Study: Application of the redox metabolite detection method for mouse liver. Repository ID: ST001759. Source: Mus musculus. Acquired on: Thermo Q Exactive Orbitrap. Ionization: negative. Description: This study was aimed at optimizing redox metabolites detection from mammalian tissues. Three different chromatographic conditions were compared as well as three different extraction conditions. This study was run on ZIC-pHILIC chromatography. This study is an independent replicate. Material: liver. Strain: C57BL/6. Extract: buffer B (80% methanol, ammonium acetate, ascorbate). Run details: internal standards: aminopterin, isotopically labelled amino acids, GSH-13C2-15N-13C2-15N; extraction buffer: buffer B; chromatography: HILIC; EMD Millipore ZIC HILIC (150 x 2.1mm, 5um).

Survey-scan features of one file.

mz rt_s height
652.049 661 6.0e4
241.012 661 4.0e4
388.966 661 3.9e4
522.042 661 2.9e4
239.004 661 2.7e4
151.077 661 2.7e4
602.998 661 2.3e4
227.129 661 2.3e4
125.097 661 2.2e4
609.013 662 3.8e4
90.971 663 1.8e5
189.052 663 9.5e4
481.050 663 6.0e4
230.997 663 6.0e4
183.103 663 3.1e4
93.019 663 3.0e4
139.077 663 2.3e4
207.114 663 2.2e4
263.475 665 1.1e5
140.035 665 2.8e4
317.099 665 2.7e4
234.062 666 2.2e4
482.010 667 9.6e4
503.992 667 3.8e4
536.069 667 3.2e4
332.110 667 3.0e4
132.030 667 2.9e4
131.071 667 2.8e4
86.025 667 2.4e4
579.988 667 2.4e4
116.983 667 2.2e4
282.085 670 1.0e5
406.015 670 6.5e4
460.028 670 6.0e4
725.113 670 4.0e4
93.019 670 3.2e4
221.182 670 2.6e4
141.056 670 2.3e4
150.042 670 2.2e4
440.029 671 3.7e4
620.023 672 7.6e4
278.529 672 4.2e4
289.115 672 3.7e4
114.056 672 2.3e4
303.084 672 2.2e4
465.151 672 2.2e4
622.083 673 1.1e5
644.065 673 4.0e4
467.045 674 5.0e4
764.056 674 4.3e4
220.983 674 3.2e4
111.045 674 3.1e4
476.959 674 3.0e4
236.948 674 2.9e4
281.004 674 2.9e4
254.034 674 2.5e4
136.975 674 2.2e4
162.093 674 2.2e4
337.000 675 9.0e4
300.979 675 2.3e4
199.001 676 1.7e5
349.055 676 1.3e5
160.962 676 1.1e5
541.034 676 8.1e4
310.008 676 5.7e4
138.980 676 4.8e4
445.016 676 3.2e4
168.991 676 2.9e4
660.995 676 2.3e4
416.966 677 3.0e4
429.088 677 2.5e4
184.986 678 1.9e5
378.982 678 1.5e5
394.966 678 7.6e4
212.955 678 6.6e4
311.044 678 4.2e4
414.978 678 3.9e4
190.973 678 3.0e4
313.004 678 2.9e4
196.055 678 2.5e4
554.138 678 2.5e4
498.940 678 2.2e4
286.060 679 1.2e5
118.999 680 1.2e5
271.057 680 1.1e5
209.030 680 9.7e4
168.981 680 4.6e4
580.048 680 3.9e4
93.018 680 2.7e4
213.143 680 2.5e4
275.089 680 2.4e4
407.125 680 2.2e4
309.174 682 3.1e4
371.539 683 1.5e5
326.074 683 9.2e4
744.086 683 8.6e4
351.057 683 3.8e4
116.035 683 3.1e4
170.997 683 3.0e4
355.089 683 3.0e4
137.987 683 2.4e4
665.217 684 6.0e4
356.722 684 2.2e4
653.158 685 9.1e4
96.977 685 8.4e4
260.892 685 3.5e4
546.074 685 3.0e4
267.038 685 2.6e4
286.060 687 1.5e5
174.955 687 3.4e4
665.071 687 3.4e4
290.088 687 3.2e4
140.966 687 2.8e4
292.892 687 2.2e4
154.948 689 1.4e5
78.959 689 1.4e5
190.036 689 1.1e5
124.007 689 1.1e5
224.916 689 9.7e4
356.388 689 7.2e4
312.172 689 3.9e4
332.031 689 3.0e4
266.151 689 2.6e4
241.060 689 2.6e4
154.062 689 2.3e4
80.965 691 1.3e5
309.088 691 9.2e4
258.891 691 4.1e4
204.913 691 3.8e4
180.958 691 3.4e4
93.019 691 3.2e4
203.056 691 2.9e4
141.019 691 2.5e4
116.080 691 2.4e4
194.940 691 2.3e4
254.875 693 2.4e4
129.056 694 9.2e4
228.932 694 7.7e4
192.920 694 7.5e4
280.873 694 3.2e4
158.944 696 1.1e5
188.939 696 9.2e4
162.961 696 7.3e4
394.966 696 7.1e4
206.950 696 5.8e4
286.060 696 5.3e4
235.954 696 5.1e4
313.931 696 4.9e4
173.958 696 4.8e4
262.908 696 3.9e4
196.929 696 3.0e4
328.880 696 2.6e4
256.978 696 2.3e4
96.960 698 1.3e5
140.978 698 8.0e4
264.908 698 4.3e4
184.968 698 3.4e4
176.942 698 3.0e4
294.904 698 2.2e4
125.061 698 2.2e4
288.950 699 9.8e4
287.953 699 2.2e4
222.915 700 9.8e4
88.988 702 1.7e5
286.060 702 1.6e5
210.972 702 7.1e4
166.975 702 4.9e4
216.981 702 4.9e4
200.986 702 4.7e4
236.024 702 3.3e4
373.039 702 3.2e4
270.939 702 2.5e4
693.061 704 3.2e4
246.062 704 2.2e4
336.057 705 6.5e4
671.078 705 6.5e4
588.076 705 5.4e4
275.088 705 4.5e4
677.095 706 7.5e4
667.067 707 1.2e5
261.073 707 9.5e4
278.034 707 7.6e4
168.964 707 7.6e4
272.089 707 6.3e4
334.027 707 3.8e4
693.104 707 3.6e4
775.067 707 3.4e4
791.035 707 2.7e4
293.534 707 2.7e4
298.047 707 2.6e4
649.095 709 1.3e5
247.057 709 9.9e4
635.127 709 9.3e4
753.086 709 9.0e4
669.062 709 7.5e4
304.061 709 7.4e4
98.956 709 7.0e4
152.535 709 5.8e4
641.111 709 4.9e4
273.002 709 4.3e4
155.071 709 3.7e4
338.049 709 3.3e4
96.009 709 3.2e4
70.350 709 2.5e4
203.043 709 2.4e4
656.115 710 6.2e4
652.100 710 3.4e4
333.029 711 5.9e4
611.095 711 4.9e4
229.047 711 4.6e4
690.097 711 3.2e4
308.072 711 2.8e4
747.069 711 2.8e4
829.071 711 2.7e4
851.056 711 2.6e4
307.080 711 2.5e4
679.105 711 2.4e4
682.112 711 2.4e4
252.915 712 5.3e4
668.070 712 3.0e4
216.910 713 1.6e5
174.938 713 6.4e4
194.928 713 4.2e4
138.971 713 4.1e4
228.205 713 4.1e4
152.035 713 3.6e4
754.087 713 3.1e4
103.999 713 2.6e4
174.041 713 2.5e4
769.054 713 2.5e4
286.061 714 1.3e5
394.966 714 5.4e4
313.004 714 2.7e4
275.017 716 1.5e5
554.125 716 1.3e5
173.009 716 1.2e5
152.918 716 4.6e4
216.919 716 4.6e4
276.558 716 3.3e4
361.042 716 3.1e4
157.051 716 2.3e4
111.009 718 1.5e5
158.935 718 8.4e4
254.991 718 4.7e4
224.907 718 4.1e4
238.901 718 3.6e4
294.994 718 3.5e4
114.020 718 3.2e4
372.972 718 3.0e4
266.151 718 2.3e4
297.000 718 2.2e4
442.018 719 1.8e5
205.036 720 1.0e5
189.041 720 3.7e4
157.014 720 3.5e4
192.910 720 3.2e4
464.000 720 2.8e4
78.959 722 8.5e4
96.978 726 7.7e4
235.046 726 2.5e4
101.024 729 1.2e5
338.989 729 8.1e4
93.019 729 3.4e4
360.971 729 2.4e4
126.020 729 2.2e4
168.013 731 2.5e4
484.049 731 2.2e4
211.134 731 2.2e4
604.071 733 1.5e5
124.007 733 1.2e5
301.532 733 3.8e4
295.885 733 3.7e4
145.014 733 2.2e4
213.143 733 2.2e4
462.067 734 8.0e4
313.931 734 5.0e4
230.530 735 9.4e4
136.962 735 3.5e4
626.055 735 3.3e4
136.950 735 2.6e4
297.883 735 2.5e4
125.061 735 2.5e4
162.960 737 1.1e5
605.074 737 3.1e4
163.113 737 2.6e4
133.066 737 2.4e4
154.960 737 2.2e4
194.940 740 3.2e4
176.942 740 3.1e4
78.959 742 7.3e4
158.944 742 6.8e4
258.891 742 4.1e4
138.942 744 2.4e4
216.929 744 2.4e4
224.916 746 8.6e4
158.976 746 2.2e4
122.968 748 1.1e5
192.920 751 5.9e4
92.025 751 2.9e4
112.999 751 2.3e4
169.098 751 2.2e4
190.919 751 2.2e4
238.889 753 2.7e4
86.025 753 2.6e4
362.855 753 2.4e4
96.977 755 7.3e4
264.908 755 4.3e4
166.041 755 2.7e4
280.874 757 3.8e4
235.954 757 3.5e4
304.061 757 2.9e4
173.082 759 2.9e4
117.019 761 1.6e5
96.977 761 7.5e4
223.134 761 2.2e4
286.061 764 3.6e4
207.139 764 2.2e4
238.870 766 3.8e4
237.871 766 3.0e4
579.028 766 2.2e4
101.061 768 1.6e5
103.999 768 2.6e4
174.955 770 4.4e4
234.872 770 3.0e4
196.929 770 2.2e4
173.958 772 7.4e4
96.977 772 6.9e4
240.871 772 5.0e4
376.987 772 2.8e4
216.060 772 2.3e4
271.022 772 2.2e4
242.873 772 2.2e4
285.155 775 4.9e4
80.965 777 1.3e5
232.925 777 9.1e4
171.075 777 3.6e4
221.182 777 2.7e4
134.973 777 2.6e4
220.936 779 2.9e4
132.086 779 2.8e4
140.966 781 4.9e4
298.914 783 2.8e4
96.978 786 7.3e4
187.061 786 2.6e4
124.040 788 8.3e4
141.019 788 3.3e4
220.936 790 2.8e4
162.960 792 1.5e5
198.954 792 6.6e4
172.917 792 2.4e4
352.895 792 2.4e4
93.019 794 3.1e4
94.030 794 2.4e4
258.921 796 4.4e4
96.977 797 7.8e4
394.852 797 3.5e4
144.976 797 2.5e4
234.158 801 2.6e4
346.846 801 2.3e4
204.913 803 7.2e4
306.898 803 2.7e4
201.113 803 2.6e4
400.869 805 2.6e4
235.121 810 5.4e4
320.896 810 2.7e4
96.985 810 2.2e4
223.134 812 2.5e4
394.966 814 9.4e4
286.060 814 9.2e4
86.000 814 4.5e4
133.014 814 3.5e4
182.010 814 2.9e4
242.052 814 2.9e4
295.885 814 2.5e4
119.035 814 2.2e4
96.978 816 6.6e4
135.945 816 2.4e4
221.182 818 2.4e4
238.889 821 3.5e4
235.954 823 2.8e4
148.962 825 3.4e4
162.960 827 1.4e5
362.855 827 2.4e4
96.978 832 7.3e4
288.887 832 2.4e4
309.174 836 2.9e4
93.019 838 3.2e4
84.009 840 9.1e4
155.947 842 2.3e4
286.060 843 1.9e5
340.125 843 7.9e4
403.121 843 4.9e4
306.077 843 3.9e4
346.056 843 3.1e4
185.009 843 5.0e4
133.014 843 3.6e4
351.010 843 3.3e4
130.051 843 2.7e4
146.102 845 6.1e4
203.089 845 2.9e4
